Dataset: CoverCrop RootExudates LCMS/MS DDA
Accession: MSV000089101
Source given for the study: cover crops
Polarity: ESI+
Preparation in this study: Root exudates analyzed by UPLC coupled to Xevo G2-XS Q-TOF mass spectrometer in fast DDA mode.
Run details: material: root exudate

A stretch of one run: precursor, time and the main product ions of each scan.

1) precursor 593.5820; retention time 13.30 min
252.108, 6
290.863, 5
309.317, 14
309.326, 42
309.342, 34
310.309, 43
310.324, 22
311.332, 12
327.341, 100
328.341, 10
353.180, 5
392.143, 7
401.132, 5
575.619, 8

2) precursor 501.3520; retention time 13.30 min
135.075, 30
159.113, 22
219.069, 20
255.116, 21
281.063, 40
295.172, 100
313.246, 60
319.136, 16
330.881, 16
331.110, 18
365.311, 23
379.799, 19
387.027, 17
483.350, 23

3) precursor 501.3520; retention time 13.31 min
135.081, 47
155.109, 22
165.038, 20
209.127, 42
259.208, 21
277.179, 27
295.178, 100
305.148, 17
319.126, 23
473.165, 19
491.964, 17

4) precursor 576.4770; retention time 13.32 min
99.074, 23
109.102, 23
139.045, 60
479.336, 100
485.273, 36
501.323, 20
531.425, 23
549.275, 23
566.642, 22

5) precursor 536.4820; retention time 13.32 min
97.103, 8
151.035, 10
163.140, 8
250.254, 8
256.263, 17
262.247, 14
262.257, 26
263.239, 16
264.240, 9
280.265, 100
281.260, 17
298.265, 15
298.279, 12
519.503, 20

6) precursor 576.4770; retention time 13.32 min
231.185, 39
355.078, 92
355.284, 47
384.976, 41
450.653, 63
499.825, 59
546.444, 37
549.868, 39
557.081, 37
560.095, 100
565.564, 51
565.664, 37

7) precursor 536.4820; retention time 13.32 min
60.048, 9
110.072, 8
262.255, 39
263.267, 10
280.268, 100
281.265, 12
281.282, 9
290.284, 8
298.270, 13
298.283, 14
299.274, 9
299.293, 8
403.217, 15
518.488, 11

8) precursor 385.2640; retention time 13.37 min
102.013, 100
119.078, 97
153.047, 62
155.115, 94
180.989, 62
197.109, 71
201.048, 56
209.077, 62
249.155, 82
273.116, 59
293.172, 97
301.138, 62
311.913, 71
345.192, 85

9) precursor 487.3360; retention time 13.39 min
156.999, 80
201.128, 60
228.237, 100
229.109, 90
233.231, 63
256.151, 60
356.053, 60
454.251, 60

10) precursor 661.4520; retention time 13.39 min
368.276, 31
375.110, 60
380.099, 33
404.892, 31
489.351, 100
489.371, 59
490.362, 31
493.897, 41
498.968, 41
507.253, 43
559.039, 34
644.353, 34

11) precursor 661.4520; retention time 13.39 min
133.083, 49
251.236, 57
385.152, 49
405.221, 54
467.386, 65
468.386, 68
480.096, 54
489.350, 100
490.384, 62
495.267, 54
496.259, 54
554.849, 78
626.487, 84
636.209, 49

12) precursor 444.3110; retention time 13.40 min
136.086, 45
228.133, 60
288.248, 60
295.066, 65
315.169, 53
341.018, 45
397.711, 100
427.179, 53
